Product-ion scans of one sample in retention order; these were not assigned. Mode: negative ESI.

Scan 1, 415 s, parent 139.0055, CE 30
peak 139.0054 31.2 / peak 96.9586 100.0 / peak 78.8165 4.8

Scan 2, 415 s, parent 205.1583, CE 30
peak 205.1584 100.0 / peak 97.5928 1.3

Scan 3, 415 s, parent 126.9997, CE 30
peak 85.6549 100.0

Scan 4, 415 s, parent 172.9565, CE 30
peak 172.9565 19.4 / peak 154.9458 100.0 / peak 76.9685 2.6

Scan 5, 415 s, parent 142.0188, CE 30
peak 134.9160 100.0 / peak 83.6127 90.4

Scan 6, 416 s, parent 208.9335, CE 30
peak 203.9415 14.4 / peak 172.9576 25.9 / peak 154.9460 15.7 / peak 141.0159 14.3 / peak 126.9997 100.0

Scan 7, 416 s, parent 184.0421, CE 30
peak 184.0421 100.0 / peak 166.0314 11.9 / peak 94.9790 3.1 / peak 76.9688 3.1

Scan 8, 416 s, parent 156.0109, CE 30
peak 156.0109 100.0 / peak 114.0900 0.8 / peak 92.0490 45.9 / peak 79.9795 3.4 / peak 78.9720 2.9

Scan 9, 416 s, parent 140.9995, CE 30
peak 138.5083 81.9 / peak 115.0863 97.1 / peak 107.8843 100.0 / peak 98.3448 84.6 / peak 93.1861 81.1

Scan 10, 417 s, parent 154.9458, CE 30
peak 154.9458 100.0 / peak 95.1421 1.6 / peak 92.0482 1.4 / peak 80.8018 1.5 / peak 72.9912 5.4

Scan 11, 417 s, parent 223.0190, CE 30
peak 204.9804 3.8 / peak 141.0518 6.7 / peak 141.0155 100.0 / peak 116.9703 4.3

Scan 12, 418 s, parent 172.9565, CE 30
peak 172.9565 19.8 / peak 154.9458 100.0 / peak 76.9683 1.8

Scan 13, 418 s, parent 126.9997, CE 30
peak 91.5838 100.0 / peak 76.1103 96.9 / peak 74.8450 91.6

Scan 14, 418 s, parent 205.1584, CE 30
peak 205.1585 100.0 / peak 142.0556 1.5 / peak 132.9671 1.3 / peak 123.8574 1.4 / peak 81.9058 1.7 / peak 80.0074 1.3

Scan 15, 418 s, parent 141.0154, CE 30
peak 87.0979 96.9 / peak 70.1440 100.0

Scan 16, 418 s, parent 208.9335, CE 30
peak 126.9996 100.0 / peak 121.0282 8.5 / peak 106.9465 8.1

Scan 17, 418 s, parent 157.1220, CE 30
peak 157.1219 100.0 / peak 149.8451 2.5 / peak 113.9247 80.4 / peak 98.9376 14.3 / peak 93.0523 6.3 / peak 75.0073 5.5

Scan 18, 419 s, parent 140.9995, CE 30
peak 132.6650 100.0 / peak 96.7055 97.5 / peak 84.5753 91.6

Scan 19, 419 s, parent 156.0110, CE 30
peak 156.0110 100.0 / peak 92.0490 49.3 / peak 79.9793 1.7 / peak 78.9721 1.8 / peak 78.9329 0.9

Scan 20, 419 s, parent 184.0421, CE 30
peak 184.0422 100.0 / peak 166.0316 10.4 / peak 125.0257 2.1 / peak 94.9792 2.8 / peak 76.9685 4.4

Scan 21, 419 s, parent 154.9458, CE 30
peak 154.9459 100.0 / peak 121.4769 1.4 / peak 118.7208 1.3 / peak 72.9915 5.8 / peak 72.7558 1.3 / peak 72.2080 1.1

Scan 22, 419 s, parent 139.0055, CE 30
peak 139.0060 31.9 / peak 97.7128 5.8 / peak 96.9585 100.0

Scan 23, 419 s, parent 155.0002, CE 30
peak 139.4193 23.0 / peak 95.6946 21.6 / peak 79.6513 22.4 / peak 72.9914 100.0

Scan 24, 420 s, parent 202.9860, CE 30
peak 202.9861 39.0 / peak 174.9908 100.0 / peak 160.9752 57.3 / peak 154.0101 8.4 / peak 71.0578 7.5

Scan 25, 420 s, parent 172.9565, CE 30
peak 172.9566 21.3 / peak 154.9458 100.0 / peak 76.9684 2.3

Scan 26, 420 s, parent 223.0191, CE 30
peak 154.8680 3.7 / peak 141.0154 100.0 / peak 113.3199 3.9

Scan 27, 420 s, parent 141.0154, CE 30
peak 128.4618 83.2 / peak 117.8137 77.6 / peak 106.3563 83.0 / peak 102.0360 84.0 / peak 94.1559 100.0

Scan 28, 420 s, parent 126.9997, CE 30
peak 87.4929 100.0 / peak 71.4570 96.0

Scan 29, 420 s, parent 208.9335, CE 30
peak 141.0152 14.9 / peak 126.9995 100.0 / peak 120.1141 10.1

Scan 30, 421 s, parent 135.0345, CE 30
peak 131.2001 70.6 / peak 118.4993 100.0 / peak 117.8456 67.8 / peak 94.6734 79.2 / peak 82.0592 69.5 / peak 75.5525 82.1

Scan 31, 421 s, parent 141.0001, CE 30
peak 120.3149 79.3 / peak 72.8905 100.0

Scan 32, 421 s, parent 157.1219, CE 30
peak 157.1218 100.0 / peak 113.9247 73.2 / peak 113.0958 2.9 / peak 98.9376 17.9 / peak 93.0525 5.3 / peak 89.0231 4.5 / peak 75.0070 10.7

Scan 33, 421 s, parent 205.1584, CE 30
peak 205.1585 100.0 / peak 180.8593 2.1 / peak 177.7921 1.5 / peak 162.8920 1.7 / peak 131.8565 1.5 / peak 117.9237 1.5

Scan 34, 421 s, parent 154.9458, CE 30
peak 154.9458 100.0 / peak 92.0491 1.7 / peak 72.9915 5.6 / peak 71.9697 1.7

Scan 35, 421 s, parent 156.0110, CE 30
peak 156.0110 100.0 / peak 92.0490 49.9 / peak 79.9795 4.5 / peak 78.9715 1.2

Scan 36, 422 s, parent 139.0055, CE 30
peak 139.0053 14.8 / peak 112.1384 7.1 / peak 96.9586 100.0

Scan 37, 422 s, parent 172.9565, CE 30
peak 172.9564 19.7 / peak 154.9458 100.0 / peak 76.9683 1.8

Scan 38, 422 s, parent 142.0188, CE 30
peak 104.9308 86.0 / peak 82.1120 73.8 / peak 76.0100 100.0

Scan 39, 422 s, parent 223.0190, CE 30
peak 213.0579 4.9 / peak 141.0154 100.0 / peak 70.3562 4.3

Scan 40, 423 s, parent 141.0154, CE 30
peak 90.3537 94.7 / peak 82.9924 100.0 / peak 73.3156 90.8

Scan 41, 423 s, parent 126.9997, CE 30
peak 114.4165 93.3 / peak 114.3692 89.1 / peak 109.6285 100.0 / peak 104.3739 88.7 / peak 101.4884 95.8 / peak 90.6152 86.0 / peak 78.4948 93.4

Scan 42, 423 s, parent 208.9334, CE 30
peak 203.2079 10.7 / peak 154.9469 11.0 / peak 141.0150 15.3 / peak 126.9996 100.0 / peak 101.1335 9.1 / peak 84.9895 10.4

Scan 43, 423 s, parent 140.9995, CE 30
peak 118.6503 100.0 / peak 81.1859 98.1

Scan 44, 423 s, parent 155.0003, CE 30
peak 126.9839 23.2 / peak 106.8386 19.8 / peak 102.6110 23.6 / peak 102.5091 25.2 / peak 102.3556 22.3 / peak 84.7250 24.7 / peak 72.9915 100.0

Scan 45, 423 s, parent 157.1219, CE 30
peak 157.1218 100.0 / peak 113.9246 69.9 / peak 113.0951 3.2 / peak 113.0773 2.4 / peak 113.0571 2.7 / peak 98.9377 18.8 / peak 96.9749 2.9 / peak 93.0524 9.6 / peak 89.0231 2.7 / peak 75.0071 10.5

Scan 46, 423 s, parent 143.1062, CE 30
peak 143.1064 100.0 / peak 110.8516 26.1 / peak 76.0123 32.6

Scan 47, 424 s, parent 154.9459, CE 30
peak 154.9459 100.0 / peak 145.8407 1.4 / peak 99.8558 1.4 / peak 95.1066 1.7 / peak 72.9914 6.9

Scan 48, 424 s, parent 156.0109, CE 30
peak 156.0109 100.0 / peak 108.8444 0.7 / peak 92.0490 47.9 / peak 79.9797 3.6 / peak 78.9718 0.9

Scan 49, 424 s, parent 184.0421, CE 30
peak 184.0421 100.0 / peak 166.0316 11.2 / peak 110.8552 2.1 / peak 94.9788 2.6 / peak 76.9685 4.3

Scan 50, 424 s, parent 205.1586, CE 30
peak 205.1586 100.0 / peak 182.5245 1.6 / peak 70.5796 1.4

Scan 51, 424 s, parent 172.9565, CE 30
peak 172.9564 20.6 / peak 154.9765 1.3 / peak 154.9458 100.0 / peak 76.9685 1.8

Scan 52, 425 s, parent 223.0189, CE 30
peak 208.8344 4.6 / peak 206.0333 3.8 / peak 141.0154 100.0

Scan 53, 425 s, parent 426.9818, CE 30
peak 358.8902 89.5 / peak 358.4566 19.3 / peak 344.9271 28.7 / peak 344.8750 83.2 / peak 276.9431 100.0 / peak 262.9261 69.7 / peak 194.9390 23.4 / peak 141.0158 20.3 / peak 127.0000 39.3 / peak 112.9843 29.9

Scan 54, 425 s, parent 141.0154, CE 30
peak 130.1140 100.0 / peak 130.0060 81.9 / peak 126.9947 75.1 / peak 120.9621 90.0 / peak 116.1514 90.0 / peak 102.9471 81.7 / peak 90.1090 68.5 / peak 88.0584 82.4 / peak 83.9198 69.4 / peak 70.9458 69.2

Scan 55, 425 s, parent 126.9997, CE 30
peak 76.1295 93.7 / peak 75.3838 100.0

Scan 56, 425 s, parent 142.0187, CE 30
peak 136.2960 100.0 / peak 95.7881 86.5

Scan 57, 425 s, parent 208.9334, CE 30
peak 141.0149 11.6 / peak 126.9996 100.0

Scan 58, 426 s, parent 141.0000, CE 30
peak 90.0584 100.0 / peak 81.4804 91.5

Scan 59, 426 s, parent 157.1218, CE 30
peak 157.1218 100.0 / peak 113.9246 65.3 / peak 113.0957 3.7 / peak 98.9377 14.7 / peak 93.0527 9.8 / peak 89.0231 2.6 / peak 75.0074 11.3 / peak 71.0083 2.3

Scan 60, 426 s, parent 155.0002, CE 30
peak 109.8556 20.3 / peak 93.7227 22.1 / peak 72.9914 100.0

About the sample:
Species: Homo sapiens
Mass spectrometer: Thermo Q Exactive Plus Orbitrap
Method: CSH, negative mode
Material: jejunum lumen supernatant
Time: time point 1
Sample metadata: factor: Time point 1
Dataset: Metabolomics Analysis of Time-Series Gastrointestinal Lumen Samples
